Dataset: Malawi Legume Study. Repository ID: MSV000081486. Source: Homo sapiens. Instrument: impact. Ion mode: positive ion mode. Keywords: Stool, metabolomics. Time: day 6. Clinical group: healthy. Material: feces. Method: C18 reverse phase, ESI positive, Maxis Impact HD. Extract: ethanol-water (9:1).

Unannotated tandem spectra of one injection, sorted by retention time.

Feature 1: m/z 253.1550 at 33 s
123.0455=2424
124.0368=563
154.0754=519
154.9103=519
161.0715=390
162.1028=519
165.0560=411
181.9167=411
183.1111=563
203.0265=671
211.0066=498
217.1284=498
218.9208=519
219.0177=390
225.0395=411
230.0362=693
236.1262=2966
237.1295=1883
238.1339=1255
253.1519=9999

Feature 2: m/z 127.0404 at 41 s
78.0374=398
82.0619=398
84.0475=294
84.9598=6782
96.0337=588
102.9470=329
102.9694=1418
109.0354=502
118.0329=467
120.9829=1038
127.0385=9999

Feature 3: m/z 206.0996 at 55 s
84.9591=250
95.0854=309
105.0332=369
115.0530=618
117.0678=333
118.0641=1391
119.0713=309
130.0613=285
132.0791=583
143.0613=297
144.0812=1225
145.0673=285
146.0314=226
146.0614=2878
146.0876=297
147.0634=202
148.8995=273
153.0177=238
154.9986=273
159.0925=1034
170.0609=677
178.9315=226
181.0380=238
188.0704=9999
189.0431=214
189.0726=963

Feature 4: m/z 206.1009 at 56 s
84.9440=364
117.0563=337
117.0693=273
118.0642=1299
124.9893=493
130.0532=364
132.0795=442
141.0511=299
142.0634=260
143.0825=571
144.0806=1299
145.0521=337
146.0347=221
146.0597=3830
147.0582=325
149.0144=234
159.0937=558
165.1159=792
170.0587=870
180.9129=442
182.0398=507
186.9955=454
188.0692=9999
189.0643=753
190.0655=299
199.0514=312

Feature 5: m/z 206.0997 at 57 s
95.0837=257
105.0327=225
117.0579=214
117.0758=289
118.0662=493
130.0673=343
132.0514=247
132.0788=922
138.0324=375
142.0445=257
142.0677=536
143.0709=279
144.0792=900
146.0584=4682
147.0625=247
148.1104=279
158.1192=268
159.0925=1329
160.0724=300
160.0920=236
167.0821=300
170.0581=975
181.0069=407
188.0706=9999
189.0754=1083
190.0496=322
195.0485=418
195.9971=322

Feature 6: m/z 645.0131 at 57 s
206.9248=1184
215.0243=1065
216.0984=1479
218.1111=2071
244.9223=1776
247.1794=1716
255.9327=1361
256.9528=1124
264.8449=1302
328.6625=1243
333.0491=1124
340.8134=1361
361.7466=1421
422.3579=1124
449.9350=1421
456.9150=1776
513.3448=1479
516.6776=1243
520.0157=1065
533.3867=1421
536.2721=1421
540.9650=1065
560.5646=1479
567.6296=2308
568.0916=1184
574.9691=1302
622.0223=1302
645.0076=9999

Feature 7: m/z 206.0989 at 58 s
84.9594=277
86.0963=246
86.9569=215
91.0655=215
99.0447=512
117.0530=328
117.0712=236
118.0665=441
119.0674=215
130.0643=584
132.0825=594
144.0306=205
145.0822=533
146.0615=4221
146.0897=205
147.8965=205
157.0781=266
159.0846=389
160.0407=287
170.0615=205
179.0029=256
183.0052=307
187.0871=246
188.0709=9999
189.0719=1824
190.0907=205
191.9837=338
197.0154=266

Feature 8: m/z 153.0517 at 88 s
97.9898=605
107.0487=9999
108.0544=632
112.0488=684
125.0558=526
129.0169=579
134.9461=921
140.0369=763
142.9718=447
144.1193=632
148.0268=553
153.0526=1605

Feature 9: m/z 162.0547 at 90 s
84.9567=859
137.0236=399
137.9797=475
139.9840=383
140.9851=491
144.0423=889
162.0541=9999

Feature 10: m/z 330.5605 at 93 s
124.8466=821
144.0438=1095
149.0329=674
149.0553=1242
162.0541=9916
162.1273=779
163.0596=1810
165.0220=1031
190.0207=695
190.0505=5854
192.0315=842
193.7757=674
202.0208=1937
208.0558=3874
218.0139=1368
220.0265=1831
230.1571=674
238.0372=1557
254.0332=1411
256.0493=1769
264.0156=1053
266.0175=632
273.0223=1074
282.0274=9999
300.0399=3938
302.0533=652
308.8757=737
315.0020=779

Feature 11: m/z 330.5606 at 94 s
105.0396=455
116.0499=735
134.0596=771
149.0604=2293
162.0555=9999
162.9198=455
163.0574=1786
174.0258=595
184.0016=1051
190.0499=2573
191.0549=473
192.0353=718
208.0583=2400
210.0426=1278
220.0287=2417
228.0568=945
231.0451=455
236.0234=1016
238.0345=1261
254.0339=683
256.0555=1349
264.0153=788
282.0284=4360
283.0341=753
285.9984=525
300.0379=1454
301.0385=963
305.0488=735

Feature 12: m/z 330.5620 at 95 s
85.0950=993
99.0455=662
105.0341=685
116.0486=1655
134.0610=804
144.0419=851
149.0539=875
161.9982=591
162.0553=9999
163.0574=2364
181.0691=733
183.9915=591
190.0193=591
202.0171=1631
203.1613=1182
208.0613=5341
220.0320=638
228.0542=1489
236.0267=1418
238.0335=1300
254.0383=591
256.0471=2269
264.0165=1489
272.0417=804
282.0269=7826
283.0360=2649
300.0405=1938
313.1565=615

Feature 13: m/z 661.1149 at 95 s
162.0537=1131
174.0203=483
192.0354=659
202.0160=370
208.0584=1554
210.0386=483
220.0235=525
238.0408=947
252.0206=885
254.0331=463
256.0502=391
264.0165=2304
273.0240=1357
282.0273=6284
283.0230=545
300.0364=1080
358.7890=535
359.0403=936
435.0608=381
439.0796=422
453.0626=9999
453.5565=525
454.0679=2541
471.0728=3518
472.0702=987
490.9941=411
494.1005=617
509.0246=360

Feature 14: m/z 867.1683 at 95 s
200.0000=652
210.0423=543
220.0150=421
238.0387=978
246.0053=1359
264.0177=3464
282.0276=8300
283.0272=829
284.0349=1059
300.0368=1100
418.9331=462
453.0563=9999
454.0606=2663
455.0622=842
456.0660=530
471.0715=4428
472.0744=1780
516.9877=435
551.0019=381
618.0352=381
628.0331=381
652.4162=625
660.1119=3166
661.1172=1059
698.0574=448
741.9974=394
766.0327=381
850.9852=408

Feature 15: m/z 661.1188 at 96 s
162.0551=1261
190.0421=311
208.0591=816
210.0448=328
238.0364=992
246.0073=975
254.0372=420
256.0453=883
264.0195=2783
273.0250=1051
282.0283=4289
283.0252=723
300.0370=1017
304.6974=488
350.0424=362
359.0400=639
381.1284=328
453.0624=9999
453.5552=328
454.0628=1472
455.0716=790
456.1106=404
457.1024=404
463.4788=404
471.0228=336
471.0738=2329
472.0800=950
474.2860=311

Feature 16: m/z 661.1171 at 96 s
162.0557=991
190.0454=293
202.0170=815
208.0605=1125
209.0618=328
210.0407=240
211.0525=299
220.0299=422
228.0563=258
238.0359=463
252.0239=1119
256.0479=287
264.0199=1993
273.0244=1072
282.0290=5786
283.0304=381
284.0403=270
359.0415=281
453.0608=9999
453.5280=387
454.0643=2192
455.0639=457
459.0777=305
471.0205=422
471.0702=3440
472.0656=651
473.0333=316
494.0771=451

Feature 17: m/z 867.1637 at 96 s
162.0556=478
192.0364=335
208.0195=478
208.0652=376
220.0277=742
221.0318=447
230.0383=417
236.0246=610
246.0117=559
256.0473=1240
264.0164=2286
265.0174=386
282.0300=4563
283.0318=1332
300.0381=955
452.9872=396
453.0620=9999
454.0567=2276
455.0415=437
471.0690=4787
472.0717=945
507.4686=417
524.0035=529
633.9768=376
660.0707=366
660.1126=2063
661.1208=823
662.1057=549

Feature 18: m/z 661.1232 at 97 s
162.0565=2629
174.0288=454
184.0064=561
192.0318=561
202.0179=854
208.0614=2403
220.0311=521
230.0405=507
236.0213=454
238.0382=507
246.0053=1376
254.0261=534
256.0475=454
264.0178=2737
265.0308=734
273.0239=2656
278.1264=587
279.0692=681
282.0284=7475
283.0270=534
300.0381=2069
359.0344=1014
453.0138=1376
453.0606=9999
454.0641=3510
455.0771=561
471.0716=4472
472.0508=908

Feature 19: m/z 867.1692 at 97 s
174.0224=492
200.0100=492
202.0172=558
208.0606=518
221.0652=465
236.0216=412
238.0397=412
246.0121=691
254.0349=399
264.0195=2181
282.0266=3750
283.0304=1011
453.0633=9999
453.1674=425
454.0650=2181
471.0711=4602
472.0637=518
472.0788=465
514.0190=452
555.1228=518
620.8219=492
628.4386=425
640.4974=558
660.1117=4853
661.1232=1011
662.0124=479
663.1198=465
698.0671=492

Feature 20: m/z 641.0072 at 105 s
177.9880=3188
184.0072=2754
271.9354=3188
273.9635=4492
278.0802=4926
282.0412=2754
289.8487=2898
313.1034=2898
337.0964=2898
346.3870=3767
352.3261=3044
391.9577=3623
394.8885=4057
450.8910=4057
464.0250=3332
474.0021=5507
474.4591=3188
494.8503=4057
500.8938=4926
508.7749=4057
515.3615=3767
530.3509=3623
563.8615=3188
567.6132=2898
601.8646=3479
602.0194=9711
608.0178=3188
641.0018=9999

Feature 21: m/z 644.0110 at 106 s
83.0485=468
192.8908=533
247.0228=404
304.9250=339
304.9492=355
330.8945=355
332.8572=339
335.0690=355
337.0366=420
359.3931=372
440.9633=323
449.0297=339
456.9188=436
457.0914=388
481.1049=468
483.1345=452
493.9004=420
496.3720=420
509.7876=323
516.6717=404
525.0128=485
538.0209=307
544.0174=404
545.8306=388
581.4503=388
610.4146=436
640.9653=1099
644.0046=9999

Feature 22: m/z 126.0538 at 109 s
84.9602=9999
97.0299=1290
102.9689=1377

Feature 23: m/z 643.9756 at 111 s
148.9433=4472
176.9443=3289
182.9241=2761
230.9434=3289
272.9775=2761
278.1359=3550
283.0456=4078
309.9701=2367
337.1076=4078
339.2183=2367
378.1333=4208
395.9652=2367
397.9604=4339
455.9968=2631
484.0594=3156
506.5944=3683
533.9328=3814
537.5615=4078
540.5355=4208
548.9363=2500
553.4589=2500
559.9867=5130
563.9651=3025
576.4327=2500
601.9987=2631
602.0294=3289
620.9749=2500
640.9977=9999

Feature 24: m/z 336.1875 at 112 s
98.0583=2035
116.0026=2389
120.0793=9999
140.0082=2389
151.0962=2744
158.9968=1947
171.1029=2920
176.2224=3361
185.0871=3274
188.1230=2744
219.1507=4423
219.9959=2566
220.1431=1416
221.9818=2212
235.1251=1858
240.8724=1681
247.1211=1416
247.1446=2035
248.0793=2478
248.1573=3008
290.0496=2301
290.8498=4336
291.0338=3452
294.6768=2744
295.9677=3008
306.0104=1770
313.2075=2478
334.1432=1593

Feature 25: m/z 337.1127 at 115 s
120.0793=2110
126.0113=2202
127.0362=3210
131.0043=1559
188.9211=2202
191.0193=2294
213.0437=2568
214.9288=2844
218.9940=1651
219.1455=9999
240.9118=1744
247.1418=4954
273.1989=2385
295.9214=1468
298.1049=2110
298.9070=2294
299.0498=1651
302.8602=1559
314.8867=1559
331.2176=2936
335.2393=1927

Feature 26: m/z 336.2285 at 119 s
130.0644=2799
133.9407=1999
169.1284=2599
172.8978=2100
189.0031=1800
206.1165=9999
214.9211=1900
219.0217=1900
226.0980=4599
236.1339=2500
241.0318=1600
273.0696=2100
274.0930=3498
291.0084=2500
292.9827=1800
295.1462=2299
295.2214=1699
297.0913=2799
313.1304=3498
318.9052=1900
319.2014=2200
331.2355=1699
333.0512=1600

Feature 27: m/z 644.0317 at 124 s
145.0122=3182
153.0674=3635
219.1106=3635
236.0162=3635
312.1938=3182
315.1774=5301
337.1052=5757
361.0644=3484
365.4424=6817
368.0172=3182
455.9737=5150
467.7728=3484
467.9855=5150
472.9180=5301
474.2926=3484
495.3133=3635
497.0721=3182
504.9658=5000
506.8414=4544
524.0969=4393
551.0247=4242
583.1259=3333
600.0450=4544
613.8990=3789
625.7234=4091
627.6013=4091
639.9651=3182
641.0110=9999

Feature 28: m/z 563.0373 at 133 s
102.0528=410
186.0660=454
212.1256=395
250.0388=395
271.0236=659
293.0149=9999
293.0697=439
294.0122=3308
294.9697=424
295.0139=1727
295.1495=659
296.1030=395
309.1621=395
311.0295=424
327.9546=381
339.1193=424
339.9264=424
344.9979=366
346.0024=556
377.9701=688
379.0437=498
426.0666=366
429.1225=439
524.8701=498
534.4941=410
538.1429=571
541.7602=410
560.3311=410

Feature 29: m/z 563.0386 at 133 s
108.0443=434
136.0789=394
146.0319=381
156.0085=723
204.0338=328
223.1488=420
231.9926=525
235.0365=355
248.0109=381
285.1803=342
292.9488=381
293.0133=9999
294.0128=1721
294.9967=499
311.0299=1183
313.0345=434
345.0046=473
354.0896=315
403.9283=460
411.0265=355
414.0210=328
416.9949=447
455.0091=328
466.1081=342
495.8451=328
516.5743=381
518.6009=381
553.6694=512

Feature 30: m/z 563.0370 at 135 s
156.0107=1695
202.0604=698
256.0806=798
271.0274=698
292.9021=898
293.0092=9999
294.0198=948
295.0081=1372
311.0203=723
320.0397=798
334.0710=673
342.0661=673
349.2288=748
353.1141=673
357.0423=823
363.0074=823
363.2401=698
383.4200=848
387.0824=748
393.3896=798
434.6991=748
462.0966=923
480.0264=798
482.5692=723
493.0738=898
495.8603=873
544.3120=723
551.4963=848

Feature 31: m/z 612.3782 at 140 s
118.0861=9999
132.0733=587
142.0833=545
197.9525=545
235.0373=524
244.0460=691
244.0948=671
277.0600=503
283.0794=482
310.1864=566
318.0511=545
376.3185=566
387.0054=482
389.0464=629
391.9560=482
413.9095=482
416.9249=524
450.2357=608
460.4746=503
468.1712=566
472.1353=608
473.5569=503
482.0858=608
483.4511=503
495.2975=3020
511.9704=524
528.4608=629
545.6458=755

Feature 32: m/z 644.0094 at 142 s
201.1332=685
241.0326=876
295.9955=931
321.0157=876
326.0418=767
337.0401=657
360.9858=685
419.1343=986
422.2245=822
437.2192=685
448.3636=822
449.5322=904
456.5422=904
460.9978=1096
463.1528=740
472.2521=1178
475.1501=740
481.2468=740
495.2936=1781
496.3049=904
531.5278=657
553.5646=685
554.4229=740
555.0262=795
557.6174=986
569.2440=795
641.0170=1534
644.0131=9999

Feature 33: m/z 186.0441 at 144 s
79.0219=996
103.0580=996
107.0415=920
108.0947=1188
109.0283=1073
118.9871=651
119.9786=1609
121.0651=9999
122.0674=1073
126.0634=1265
128.9505=766
133.0009=1992
144.9937=766
149.0602=9462
163.9459=1073
177.0246=881
178.9843=766
181.0112=920
186.0421=3027

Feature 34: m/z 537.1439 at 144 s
116.0730=559
143.0033=529
186.0404=453
186.0940=498
187.0068=1148
197.0529=619
205.0194=2281
217.0500=468
223.0267=4170
224.0264=861
225.0177=589
241.0390=9999
242.0437=936
243.0792=483
259.0423=1284
322.0324=453
333.0577=514
371.0491=1057
371.0807=3654
372.0844=755
373.0914=453
389.0883=6523
390.0932=1798
395.2022=529
436.1602=498
451.1115=514
496.9417=619
534.6063=544

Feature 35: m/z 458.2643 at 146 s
130.1215=237
132.1061=267
159.0792=1283
184.0908=237
195.1199=267
205.1343=443
206.1182=1498
207.1186=328
210.1329=252
213.0599=237
220.1329=382
221.1255=244
222.1093=1880
223.1131=657
247.0800=275
259.0998=260
276.2081=283
292.2024=795
309.9933=275
316.2025=275
328.1768=260
378.1774=267
412.0234=252
439.1864=420
440.1781=275
453.2095=267
456.2485=298
458.2692=9999

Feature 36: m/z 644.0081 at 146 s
252.9608=806
284.9545=639
323.1920=666
337.1067=695
340.2204=666
349.9466=806
367.2220=833
388.1281=666
398.1664=695
439.8835=722
446.9797=722
468.2177=1528
481.5385=917
484.9215=666
486.9986=695
495.2987=833
500.4512=889
513.4772=972
520.5283=750
525.1071=778
541.0279=666
555.0804=806
564.9714=750
619.1268=833
626.9234=750
640.9981=1722
642.1975=806
644.0089=9999

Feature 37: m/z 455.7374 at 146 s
86.1032=1546
120.0773=2319
121.0633=1700
159.0734=1598
174.9898=1804
187.0663=1495
205.1288=2474
206.1169=9999
221.1303=3195
222.1110=6391
229.1680=1649
260.1396=1753
272.1493=2010
276.2066=2217
277.1877=3093
310.1933=2113
328.2151=3813
341.0954=3093
353.0930=1753
359.2483=1598
392.9239=1649
404.2357=1804
411.8849=1649
436.4630=1598
439.1898=2113
441.2376=2268
453.2293=5156
454.2354=1907

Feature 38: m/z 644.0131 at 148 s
121.0266=779
140.0694=730
230.1529=608
252.0154=779
283.9339=584
318.8858=632
339.2298=657
343.0528=584
389.1934=827
390.7590=1144
401.1200=730
413.7682=681
429.0958=827
451.4665=876
482.0629=632
508.2245=657
515.5623=657
516.9611=730
549.6420=754
556.5258=632
561.2973=754
562.0460=803
568.7482=876
577.1384=754
606.9555=608
616.7279=730
642.2987=657
644.0080=9999

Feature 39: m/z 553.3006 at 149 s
100.0752=2481
136.0752=668
159.0632=644
160.1212=668
182.0851=716
197.0736=644
200.1460=716
255.8677=978
266.1263=883
267.0658=716
285.0122=1337
293.9976=668
314.1763=716
333.1645=668
337.0727=740
337.1174=716
348.3359=763
356.1021=763
369.1837=1050
415.1083=668
443.0730=716
449.1339=811
493.2840=763
507.1781=668
528.7119=668
530.1917=668
535.2870=883
553.2977=9999

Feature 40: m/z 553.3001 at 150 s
100.0637=983
101.0051=720
101.0239=648
210.0171=695
235.1051=623
248.9594=671
279.1392=959
286.1796=648
337.1051=720
360.3075=648
365.1473=887
382.1263=648
394.0917=743
397.1006=623
404.1681=671
405.4377=671
408.0556=767
408.1138=623
437.2249=1247
437.3087=648
450.2061=792
454.2599=648
459.2794=743
488.8880=743
511.9457=648
542.2953=695
550.1722=720
553.2973=9999

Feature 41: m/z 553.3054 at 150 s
100.0727=915
129.1000=1568
171.1506=948
173.1038=915
182.0863=1177
213.0303=980
228.1061=1111
236.1250=1177
245.2316=1013
245.9223=1111
266.0774=1013
267.0618=915
277.0621=1634
318.8399=1274
345.1499=1274
365.1558=1013
411.0729=980
420.1033=915
451.7375=1045
462.5165=1111
466.6504=1144
470.1759=948
471.4413=915
472.2912=1503
481.8006=1307
500.2755=980
510.2310=1045
553.3013=9999

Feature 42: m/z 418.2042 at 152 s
84.0458=440
123.0461=4654
124.0419=333
137.0611=693
164.0415=347
165.0592=1426
167.0669=360
191.1136=400
195.8924=493
207.0323=413
235.1500=613
235.7828=573
236.1259=9999
237.1322=1573
248.0363=400
253.1534=8280
253.2680=347
254.1546=2093
256.1408=360
272.0981=546
295.1693=413
301.8282=360
320.1158=373
375.0830=387
384.7805=427
404.9040=413
415.0079=480
418.2063=3587

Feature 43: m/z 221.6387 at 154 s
100.0766=366
107.0495=9999
108.0516=570
121.0662=375
146.1667=213
149.0583=408
180.1146=232
206.1174=5063
207.1188=426

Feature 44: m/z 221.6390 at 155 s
100.0764=315
107.0492=9999
108.0506=784
112.1114=260
121.0653=821
159.0320=228
199.0700=214
206.1163=5820
207.1188=1368

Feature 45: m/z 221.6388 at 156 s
100.0788=416
107.0496=9999
108.0536=876
121.0624=629
149.0607=436
206.1171=3337
207.1203=480

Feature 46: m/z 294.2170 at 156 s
93.0690=809
100.0740=549
108.0534=723
120.0797=723
126.0938=578
128.9818=607
144.0824=925
149.0613=954
169.1224=549
179.0437=693
179.0866=723
181.1091=896
196.9876=607
206.0811=838
206.1156=3381
207.1172=723
221.0800=809
246.1086=665
249.0023=549
268.9482=549
271.0509=1272
271.1799=954
273.0223=665
276.1904=578
277.1876=1041
282.0316=549
283.0820=636
294.2208=9999

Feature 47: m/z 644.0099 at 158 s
110.0725=859
130.0573=1409
136.0754=825
166.0136=1237
171.1304=859
201.1334=893
207.0655=1031
220.0130=997
247.0853=893
263.0373=859
323.1420=859
338.9989=1134
342.1342=962
379.0989=1100
397.1631=859
406.9180=997
452.7490=928
464.8061=928
466.1053=962
487.9858=1443
525.1439=1065
535.1302=859
543.6131=893
551.0851=997
641.0037=2096
641.5038=2027
642.3015=1889
644.0094=9999

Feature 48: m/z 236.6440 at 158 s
100.0740=915
107.0485=4328
108.0523=996
123.0345=610
134.0919=569
135.9622=325
137.0605=9999
138.0512=712
138.0676=529
144.0785=569
154.1041=975
161.1001=427
171.0033=529
171.0400=406
177.0506=569
177.1290=345
179.0757=569
183.0145=406
189.1793=447
206.1258=2012
213.9245=569
216.0227=447
216.1466=447
220.0296=366
223.1346=406
231.1449=325
235.1068=386

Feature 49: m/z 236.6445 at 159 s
84.0810=481
100.0722=344
107.0476=5292
108.0534=1168
121.0666=1855
122.0343=464
122.9487=412
137.0605=9999
138.0616=532
149.0620=309
151.0728=756
188.0534=498
189.1750=327
203.9401=481
206.0704=498
206.1085=1031
220.1291=550
223.1452=687
229.0388=378
235.1226=739

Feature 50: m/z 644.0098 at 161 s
156.0787=483
189.0077=537
230.0327=734
231.1180=734
241.9751=483
322.2142=447
331.0336=465
332.8919=680
341.2731=662
362.9927=465
377.0089=501
392.9709=429
402.7896=501
406.6515=537
415.9962=572
418.0629=519
430.2465=465
447.9936=519
459.0593=572
460.6655=662
463.2610=608
488.0863=608
500.0398=769
547.2490=447
557.1201=483
586.0503=572
602.0078=1216
644.0057=9999

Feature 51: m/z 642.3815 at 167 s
187.1052=1780
196.1505=3220
197.1274=1737
214.1503=2330
226.1385=1653
227.1111=1271
242.1537=1356
263.1404=1186
269.0912=1186
308.1720=1991
329.0592=1567
343.1965=2457
344.1990=3134
435.0585=1567
441.2016=1610
456.2875=3093
457.2806=1567
468.0638=1313
475.1175=1440
496.3148=1737
508.2039=1271
522.0311=1356
528.5118=1440
538.8920=1398
602.9710=1229
639.3225=1440
640.2281=1313
642.3744=9999
